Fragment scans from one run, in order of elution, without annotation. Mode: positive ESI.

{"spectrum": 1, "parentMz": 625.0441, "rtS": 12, "mass": [393.9707,413.9769,415.9715,455.9850,475.9931,477.9879,540.0049,541.0092,558.0160,622.0283,623.0311], "RelativeIntensity": [4,3,2,3,4,6,15,4,5,100,35]}

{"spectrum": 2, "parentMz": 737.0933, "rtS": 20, "mass": [116.0710,148.0594,150.0565,461.0942,540.0054,622.0271,622.1151,623.0330], "RelativeIntensity": [18,2,5,4,6,100,3,17]}

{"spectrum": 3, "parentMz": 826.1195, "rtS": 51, "mass": [146.0592,188.0701,189.0743,205.0959,540.0063,622.0291,623.0322], "RelativeIntensity": [2,31,4,8,2,100,13]}

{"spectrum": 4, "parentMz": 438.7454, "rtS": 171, "mass": [91.0542,102.0599,130.0879,136.0762,137.0772,141.0681,142.0511,147.1133,155.0801,156.0858,162.0896,185.1640,187.0690,196.1526,197.1273,207.1138,218.0471,246.1783,256.1278,261.1567,284.1224,285.1254,297.1192,300.1538,359.2655,369.2121,397.2054,399.2205], "RelativeIntensity": [5,5,8,100,15,6,5,10,30,10,10,6,7,4,7,20,4,9,5,4,40,5,6,15,5,13,24,6]}

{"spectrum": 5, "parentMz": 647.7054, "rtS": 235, "mass": [84.0788,129.1000,136.0747,157.1336,175.1184,185.1283,185.1673,186.1361,226.1194,244.1245,272.1239,273.1301,274.1229,298.2099,299.2164,337.1020,343.1929,344.1961,357.2204,371.1834,385.2040,387.1549,444.2922,445.2981,537.3046,559.3276,587.8283,637.3633], "RelativeIntensity": [13,23,18,70,28,100,21,16,18,25,61,19,11,40,11,13,18,12,12,14,13,12,71,21,16,19,18,12]}

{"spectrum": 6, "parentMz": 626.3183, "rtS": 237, "mass": [139.0427,331.9515,333.9506,393.9700,415.9726,456.9964,477.0019,477.9799,478.9933,540.0023,541.0055,542.0110,622.0301,623.0315,624.0344], "RelativeIntensity": [3,4,2,3,3,3,5,2,5,3,12,4,7,100,33]}

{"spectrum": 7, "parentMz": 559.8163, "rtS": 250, "mass": [86.0989,129.1025,130.0616,130.0859,136.0721,147.0753,159.0905,183.1145,199.1445,199.1805,200.1890,213.0856,227.1746,233.1279,235.1443,245.0798,248.1241,256.1402,263.1382,285.1400,288.1380,326.2406,376.2246,384.1852,385.1843,425.3084,510.3148,531.2535], "RelativeIntensity": [12,10,50,11,20,26,39,11,14,100,20,14,77,33,12,12,26,23,10,17,13,36,18,11,17,15,11,17]}

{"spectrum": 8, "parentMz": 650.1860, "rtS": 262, "mass": [84.0410,120.0796,214.0827,215.1502,242.1433,325.1557,414.1302,439.2320,516.1839,518.1420,519.1579,530.1420,531.1459,532.1489,546.1536,555.1445,555.2170,559.1432,576.1390,590.1624,591.1669,592.1605,607.1852,607.8777,619.1649,620.1600,648.1962,650.1821], "RelativeIntensity": [4,5,5,5,4,5,4,4,4,20,9,4,16,5,4,5,4,10,5,9,40,13,4,4,20,13,9,100]}

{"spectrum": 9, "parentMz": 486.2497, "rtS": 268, "mass": [182.0959,196.1140,197.1173,198.1200,199.1413,227.1360,465.2225], "RelativeIntensity": [3,15,100,13,3,2,2]}

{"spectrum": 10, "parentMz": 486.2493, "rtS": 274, "mass": [185.1303,196.1115,197.1178,198.1234], "RelativeIntensity": [2,12,100,15]}

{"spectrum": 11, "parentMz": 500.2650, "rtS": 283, "mass": [145.1017,147.1185,149.1299,157.1018,159.0706,159.1124,161.1345,173.1303,175.1122,177.1263,185.1332,187.1116,187.1449,196.1108,197.1183,198.1188,199.1469,205.1246,206.0653,210.1259,211.1338,212.1376,439.2827,450.2379,455.2842,483.2731,485.2443,500.2636], "RelativeIntensity": [3,3,2,5,2,2,3,3,2,2,3,2,4,6,52,5,5,3,2,6,100,11,2,3,2,4,3,27]}

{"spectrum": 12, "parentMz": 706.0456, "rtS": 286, "mass": [110.0723,120.0801,129.1035,130.0661,143.0827,169.0978,183.1474,186.1227,191.0855,211.1436,217.0988,217.1333,233.1658,245.1288,261.1580,267.1097,284.1709,358.2100,385.2190,420.2382,464.2591,482.2712,483.2701,488.7719,537.2946,596.8312,597.3361,696.3706], "RelativeIntensity": [100,58,51,20,56,27,32,60,51,40,74,55,25,33,42,23,57,29,28,25,21,89,25,31,21,24,29,24]}

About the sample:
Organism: Mus musculus
MS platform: impact
Run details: material: caecum tissue; method: C18 RP-UHPLC, Bruker Maxis Impact, positive ESI; health: healthy; extract: methanol-water (1:1)
Data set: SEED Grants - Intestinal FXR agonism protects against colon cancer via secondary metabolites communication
